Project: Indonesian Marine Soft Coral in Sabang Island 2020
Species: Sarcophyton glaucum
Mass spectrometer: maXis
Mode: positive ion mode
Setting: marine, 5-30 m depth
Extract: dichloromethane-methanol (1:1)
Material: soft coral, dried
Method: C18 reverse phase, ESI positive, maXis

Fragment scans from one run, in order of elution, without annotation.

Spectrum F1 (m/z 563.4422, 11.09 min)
563.4419 100
307.1907 29
95.0167 8
308.1936 6
149.0704 6
560.5190 4
161.0716 2
121.0719 2
131.0584 2
107.0547 2
285.2081 2
145.0744 2
119.0572 1
135.0896 1
159.0911 1
163.0876 1
279.2149 1
325.2028 1
561.5222 1
161.1088 1
147.0899 1
175.0901 1
133.0741 1
109.0708 1
95.0534 1
93.0371 1
173.1110 1
105.0384 1

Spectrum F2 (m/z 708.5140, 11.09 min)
551.3265 100
607.3904 91
495.2636 80
663.4556 66
664.4587 39
552.3349 36
608.3967 35
496.2670 28
439.1974 17
639.5004 16
665.4578 11
609.3984 9
553.3394 9
497.2726 6
640.5043 3
706.5597 3
440.1995 3
705.6259 3
551.2405 2
706.4584 2
123.0130 2
705.5522 2

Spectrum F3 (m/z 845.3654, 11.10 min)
845.3666 100
842.7017 2
560.1303 2
559.1271 2
563.4385 1
841.6957 1
843.7025 1
564.4375 1
224.1839 1
843.6024 1
281.0387 1
561.1347 1
505.0921 1
269.2087 1
300.0547 1
309.1125 1
568.2679 1
303.1458 1
567.2614 1
841.6477 1
270.2203 1
305.1530 1
307.1382 1
283.0359 1

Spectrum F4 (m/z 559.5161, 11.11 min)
559.5155 100
307.1910 78
95.0165 17
149.0706 13
308.1944 6
161.0719 5
285.2062 5
107.0547 4
135.0894 4
121.0722 4
145.0756 3
119.0561 3
159.0923 3
173.1095 3
163.0877 3
175.0880 3
133.0741 3
325.2014 3
131.0581 3
147.0909 2
109.0344 2
199.1269 2
279.2163 2
161.1085 2
171.0954 2
187.1278 2
189.1406 2
175.1250 2

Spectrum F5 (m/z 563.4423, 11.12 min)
563.4423 100
307.1909 29
95.0166 10
560.5200 6
308.1939 6
149.0704 6
161.0723 2
145.0749 2
121.0723 2
107.0545 2
285.2072 2
131.0579 2
119.0564 1
135.0899 1
561.5222 1
325.2032 1
93.0369 1
159.0919 1
133.0733 1
161.1085 1
147.0907 1
105.0390 1
173.1092 1
163.0871 1
279.2159 1
175.0894 1
95.0533 1
157.0763 1

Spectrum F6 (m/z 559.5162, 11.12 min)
559.5160 100
307.1910 54
95.0163 12
149.0705 11
161.0718 4
308.1933 4
121.0726 3
285.2072 3
135.0899 3
107.0549 3
119.0568 3
159.0920 3
131.0573 2
93.0369 2
175.0895 2
145.0759 2
133.0733 2
279.2154 2
163.0885 2
173.1077 2
189.1426 2
109.0703 2
105.0391 2
157.0770 2
217.1408 1
325.2029 1
161.1099 1
147.0908 1

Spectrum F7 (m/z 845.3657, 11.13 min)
845.3671 100
843.5916 10
563.4398 7
842.6977 6
841.7142 5
843.7112 5
559.1369 5
650.5832 4
309.1196 3
560.1385 3
224.1804 3
843.6631 3
564.4542 2
639.4957 2
196.1584 2
787.5621 2
305.1252 2
158.9357 2
785.5337 2
791.5472 2
829.6329 2
304.1396 2
561.1160 2
104.0768 2
307.1354 2

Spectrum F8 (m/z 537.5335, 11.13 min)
282.2655 100
283.2676 21
299.2927 17
281.2824 15
300.2959 4
284.2737 2

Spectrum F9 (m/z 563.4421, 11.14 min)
563.4417 100
307.1911 20
560.5187 17
95.0165 8
149.0701 5
308.1940 5
561.5226 4
107.0550 2
285.2063 2
161.0724 2
121.0713 1
133.0740 1
135.0892 1
145.0747 1
159.0919 1
147.0907 1
157.0767 1
93.0370 1
119.0563 1
161.1088 1
163.0894 1
189.1413 1
109.0710 1
131.0583 1
325.2007 1
109.0346 1
95.0523 1
217.1378 1

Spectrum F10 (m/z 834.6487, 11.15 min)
834.6478 100
832.7191 1

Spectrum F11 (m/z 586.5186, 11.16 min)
282.2647 100
283.2671 98
300.2946 56
299.2952 42
331.2494 35
584.4887 35
149.0708 30
538.5295 28
328.2487 21
566.5485 20
307.1956 18
135.0893 16
539.5412 15
281.2759 15
147.0907 15
332.2537 13
95.0169 13
583.4630 13
121.0350 12
267.1895 10
301.2939 10
329.2491 10
217.1395 9
583.3036 9
266.2646 9
383.3647 9
333.2277 8
135.0509 8

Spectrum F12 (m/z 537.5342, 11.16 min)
282.2645 100
283.2682 19
299.2915 17
281.2798 13
537.5281 4
300.2962 2

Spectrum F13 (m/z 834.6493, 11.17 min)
834.6480 100

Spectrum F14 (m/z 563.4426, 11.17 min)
563.4423 100
560.5198 53
307.1911 26
561.5209 14
95.0169 7
308.1960 6
149.0694 3
121.0715 3
561.3547 2
107.0546 2
163.0856 2
325.2036 2
119.0566 1
133.0743 1
559.5162 1
282.2613 1
161.0741 1

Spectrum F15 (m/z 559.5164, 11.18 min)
559.5157 100
307.1923 7
149.0692 1
95.0168 1
557.4987 1
147.0908 1
302.2722 1
557.4432 1
123.0117 1
145.0729 1
105.0412 1
211.1326 1

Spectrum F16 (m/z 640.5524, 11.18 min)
640.5510 100
638.5349 30
297.1921 22
84.9944 13
295.1778 10
310.2970 8
267.2522 5
144.0768 4
195.1516 4
95.0520 4
323.2093 4
637.4811 4
327.3251 4
237.0925 3
262.2389 3
356.3460 3
383.3544 3
298.2018 3
151.1221 3
239.2177 2
638.6293 2
97.0690 2
177.1409 2
121.0720 2
109.0717 2
311.2912 2
111.0448 2
620.6235 2

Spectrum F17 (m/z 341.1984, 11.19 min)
341.1980 100
339.1795 14
181.0623 5

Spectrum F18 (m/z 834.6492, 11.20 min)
834.6489 100
496.3264 1

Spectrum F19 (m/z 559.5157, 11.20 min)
559.5155 100
307.1902 7
95.0153 2
159.0920 1
121.0725 1
557.4468 1
149.0726 1
119.0556 1
285.2115 1
304.2858 1
557.3234 1
461.2697 1
253.2504 1
282.2603 1
556.5289 1
161.0748 1
557.4896 1
201.1444 1
145.0727 1
237.0969 1
517.3055 1

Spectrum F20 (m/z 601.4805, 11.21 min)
601.4793 100
599.5024 3
598.5269 3
598.5704 2
349.1891 1
326.2371 1
107.0590 1
282.2651 1
346.1697 1
307.1372 1
181.0607 1
599.3179 1
296.2967 1

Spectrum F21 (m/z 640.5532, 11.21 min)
640.5522 100
638.5345 33
297.1928 17
84.9937 13
310.2972 8
298.1965 7
177.1411 6
295.1801 6
97.0679 5
638.4774 5
144.0769 5
637.5305 4
221.1780 4
195.1564 4
356.3438 4
356.2678 3
327.3320 3
286.2700 3
175.1245 3
99.0134 3
637.4767 2
311.2823 2
383.3611 2
384.3617 2
110.0732 2
267.2509 2
333.1532 2
135.0905 2

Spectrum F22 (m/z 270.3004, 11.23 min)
270.3002 100
186.1987 43
226.2340 13
230.1228 3
97.0685 3
102.0968 3
187.1981 3
114.0986 3
268.2463 3
254.2333 2
227.2417 2
100.0805 2

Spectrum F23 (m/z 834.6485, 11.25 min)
834.6501 100
832.7265 2
832.6396 2
224.1857 1
831.6376 1
832.5749 1
210.1625 1
177.0669 1
831.5811 1
831.7444 1
553.2742 1
768.5801 1
820.6401 1
161.1077 1
792.7327 1
831.6946 1

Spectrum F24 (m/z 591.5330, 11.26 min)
591.5309 100
335.2813 27
336.2839 10
589.4751 6
589.5140 6
588.5069 6
588.5545 5
589.5598 3
310.2981 3
337.2633 3
589.4235 2
327.3210 2
309.3085 2
262.2398 2
332.2604 1
311.3015 1
256.1118 1
589.2917 1
331.2497 1
305.2353 1
224.1057 1
181.0616 1
123.0120 1
349.2538 1

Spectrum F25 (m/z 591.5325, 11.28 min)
591.5316 100
335.2820 33
588.5427 9
589.4931 9
336.2833 7
589.5400 5
589.3943 4
337.2702 4
588.4948 3
589.3050 2
199.1252 2
356.3806 2
193.0594 2
333.2603 2
295.1376 1
542.5255 1
305.2314 1
267.2543 1
181.0603 1
329.2301 1

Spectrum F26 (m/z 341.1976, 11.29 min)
341.1980 100
339.1810 29
297.3152 7
145.0740 5
107.0565 5
204.0438 5
339.1492 5
99.0515 4

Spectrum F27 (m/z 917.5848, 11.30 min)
551.2627 100
917.5866 78
552.2672 60
639.2859 56
640.2861 24
621.2724 16
553.2745 13
830.5824 12
607.2548 9
641.2965 9
638.2712 9
643.2311 8
885.5527 7
831.5828 6
579.2559 6
886.5588 5
622.2686 5
915.7471 5
914.6956 5
625.2297 4
913.7480 4
915.5729 4
589.2411 4
623.2532 4
644.2282 4
554.2836 3
900.5774 3
480.2519 3

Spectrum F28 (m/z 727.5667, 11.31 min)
727.5656 100
319.1761 69
685.4379 24
724.5750 11
686.4393 10
320.1794 10
349.1888 9
725.5870 4
104.0760 4
687.4472 3
161.1098 3
588.5404 2
149.1070 2
119.0570 2
383.3630 2
311.2638 2
723.5497 2
711.5494 2
135.0878 2
665.4879 2
585.5341 1
724.5103 1
283.2342 1
321.1857 1

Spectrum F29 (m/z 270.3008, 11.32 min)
270.2997 100
186.1995 35
226.2335 15
102.0944 3
187.2052 3
100.0792 2
83.0499 2
268.2500 2
227.2382 2
200.0673 2

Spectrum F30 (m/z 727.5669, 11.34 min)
727.5660 100
319.1754 69
685.4374 21
686.4405 13
349.1874 12
320.1783 11
724.5803 8
725.5765 4
381.3414 3
104.0768 3
383.3636 3
687.4430 2
603.4547 2
321.1838 2
147.0906 2
725.5162 2
711.5495 2
725.6668 2
135.0922 2
350.1911 2
121.0724 2
349.2650 2

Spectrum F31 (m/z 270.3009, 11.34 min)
270.3003 100
186.1994 31
226.2352 19
184.1836 6
100.0776 6
254.2309 3
268.2481 3
227.2385 3
187.2044 3
230.1223 3
102.0978 3
148.0612 2
135.0544 2
83.0509 2
121.0766 2

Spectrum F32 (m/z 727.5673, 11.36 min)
727.5667 100
319.1759 74
349.1883 29
685.4354 24
724.5790 16
320.1803 16
686.4384 10
381.3446 6
725.5931 5
350.1924 5
383.3588 5
687.4370 3
147.0899 3
161.1096 2
104.0758 2
255.1937 2
321.1848 2
267.1038 2
163.1228 2
297.2455 2
121.0690 2
241.1792 2
357.1996 2
315.1795 2
175.1244 2
384.3579 2
425.2162 2

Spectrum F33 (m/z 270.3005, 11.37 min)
270.3008 100
186.1994 23
226.2348 14
227.2360 5
187.2035 3
268.2484 2
102.0947 2
69.0309 2
254.2383 2
184.1830 1
136.0636 1

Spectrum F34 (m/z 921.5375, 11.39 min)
625.2211 100
626.2239 41
627.2210 37
643.2322 35
644.2341 18
645.2311 14
628.2233 12
921.5355 12
903.5269 10
642.2244 9
904.5271 8
593.1992 7
646.2347 7
905.5240 6
621.2772 5
639.2801 5
622.2736 4
583.2120 4
595.1958 4
565.1962 3
623.2691 3
918.5851 3
591.2548 2
917.5836 2
594.2007 2
906.5372 2
629.2190 2
640.2873 2

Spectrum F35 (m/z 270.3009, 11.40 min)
270.2998 100
186.1993 28
226.2358 10
128.1154 5
83.0506 4
97.0688 3
227.2351 3
100.0809 2
268.2494 2
184.1835 2
187.2052 2
102.0953 2
172.1434 2

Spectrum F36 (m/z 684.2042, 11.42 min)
359.0172 100
429.0806 55
355.0604 53
341.0066 44
239.0784 39
225.0242 34
360.0191 32
299.0488 28
165.0659 27
293.1234 26
682.5986 26
430.0822 26
221.0648 24
356.0616 21
167.0310 19
149.0200 19
361.0179 19
317.1599 15
431.0817 15
357.0579 14
284.9938 13
281.0385 12
342.0064 9
147.0397 9
73.0106 9
418.9892 9
343.0043 9
300.0459 8

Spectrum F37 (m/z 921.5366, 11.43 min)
625.2216 100
621.2713 72
639.2805 42
622.2737 42
643.2352 39
627.2212 36
918.5893 32
626.2292 31
640.2826 30
645.2236 26
900.5728 25
919.5833 24
623.2700 19
899.5759 14
590.2497 13
589.2419 13
644.2321 13
918.1735 13
917.5860 13
593.1974 12
641.2942 10
628.2228 10
918.6783 10
921.5391 10
903.5028 10
919.6663 9
624.2537 9
919.1860 8

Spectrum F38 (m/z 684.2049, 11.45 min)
359.0189 100
429.0820 59
355.0607 59
341.0066 44
239.0780 37
360.0194 32
225.0251 29
430.0821 25
299.0492 24
221.0661 23
356.0618 23
361.0150 21
682.5982 21
284.9966 20
149.0197 19
431.0796 17
165.0663 16
317.1633 14
73.0112 14
342.0081 14
167.0314 13
240.0773 12
281.0369 12
147.0404 11
357.0574 10
207.0136 9
266.9843 9
400.9760 9

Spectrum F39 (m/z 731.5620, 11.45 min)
731.5601 100
349.1879 93
350.1917 22
381.3428 7
161.1077 4
728.5925 4
351.1922 4
729.6030 3
135.0889 3
109.0716 3
383.3593 3
243.1938 3
175.1249 2
147.0902 2

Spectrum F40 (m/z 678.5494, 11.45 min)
678.5477 100
422.3000 30
614.5468 28
615.5530 13
358.2971 11
423.3022 7
165.0691 6
331.2514 4
675.5869 3
359.3020 3
424.3006 3
676.5733 2
359.0170 2
150.0631 2
616.5515 2
360.3109 2
84.9933 1
136.0460 1
332.2573 1
220.1467 1
349.2641 1
429.0754 1
663.5205 1
166.0788 1
149.1058 1
137.0534 1
67.0178 1
355.0559 1

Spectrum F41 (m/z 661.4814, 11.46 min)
293.1217 100
661.4808 69
294.1250 19
603.4630 11
294.1904 8
147.0889 8
369.3389 8
658.5330 7
604.4651 7
161.1083 6
659.5225 6
289.1582 4
175.1281 4
109.0700 4
128.1167 4
337.3224 4
247.2275 3
601.4738 3
403.2729 3
205.1730 3
519.4283 3
342.2418 3
280.1791 3
165.1394 3
453.2215 3
659.3555 3
179.1200 3
466.4619 3

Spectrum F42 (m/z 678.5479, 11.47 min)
678.5484 100
422.3003 40
614.5467 30
358.2986 14
615.5519 13
423.3027 10
165.0665 4
359.3016 3
331.2500 3
424.3023 3
360.3131 3
616.5569 2
136.0470 2
675.5939 2
150.0648 1
220.1482 1
676.5545 1
276.2158 1
178.0979 1

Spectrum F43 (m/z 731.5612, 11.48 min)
731.5620 100
349.1879 95
350.1916 18
381.3441 6
729.6011 4
161.1071 3
351.1934 3
383.3551 3
135.0877 3
147.0903 2
728.5871 2

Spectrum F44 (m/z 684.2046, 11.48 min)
165.0667 100
317.1604 89
680.5502 85
682.6041 77
681.5560 59
359.0180 48
429.0836 31
616.5552 31
424.2991 25
318.1608 23
360.0223 18
615.5587 17
341.0069 17
614.5510 17
355.0612 16
423.3092 15
239.0763 14
617.5547 13
430.0852 13
425.3009 12
293.1227 12
361.0132 12
342.0147 11
360.3131 10
400.9715 10
431.0839 10
221.0708 10
284.9919 9

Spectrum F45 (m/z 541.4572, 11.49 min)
541.4578 100
300.3117 10
283.2571 8
282.2693 7
181.0636 5
311.2868 5
538.5938 4
539.5195 3
267.1069 3

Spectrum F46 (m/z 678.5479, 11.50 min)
678.5477 100
422.3003 36
614.5488 30
358.2983 16
615.5526 14
423.3040 10
359.3036 4
360.3131 3
136.0460 3
424.2998 3
165.0680 2
616.5495 2
150.0633 2
220.1482 1
663.5214 1
178.0978 1
331.2535 1
290.2331 1
675.5917 1

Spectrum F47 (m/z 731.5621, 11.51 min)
349.1883 100
731.5607 100
350.1919 18
381.3448 5
729.6100 4
351.1927 3
161.1090 3
147.0901 3
149.1070 3
383.3585 2
215.1622 2

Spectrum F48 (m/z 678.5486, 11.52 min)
678.5484 100
422.2994 40
614.5486 30
358.2988 16
615.5513 13
423.3051 10
359.3018 5
616.5565 2
136.0466 2
424.3005 2
165.0676 2
360.3139 2
150.0641 1
178.0965 1

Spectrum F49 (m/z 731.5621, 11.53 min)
349.1886 100
731.5607 96
350.1923 21
381.3444 7
729.6169 4
161.1067 3
382.3460 3
383.3558 3
95.0531 2

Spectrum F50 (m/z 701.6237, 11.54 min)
336.3149 100
400.3166 78
337.3188 29
108.0166 20
401.3201 19
382.3042 10
293.1195 7
175.1273 5
682.5424 5
147.0912 5
402.3192 5
699.5328 4
699.5718 4
698.6234 4
699.6199 4
109.0700 4
683.5332 4
444.3046 3
656.5656 3
149.1050 3
291.2153 3
91.0209 3
339.3290 3
90.0039 3
446.3276 3
634.5914 3
645.5204 3
255.1983 3

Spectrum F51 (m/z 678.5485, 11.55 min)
678.5482 100
422.3000 37
614.5488 35
358.2975 18
615.5526 13
423.3031 11
359.3020 5
424.2996 3
360.3135 3
165.0679 3
136.0470 2
616.5553 2
220.1520 2
150.0635 2
178.0980 1
663.5229 1
676.5610 1
206.1311 1
331.2551 1
279.1068 1
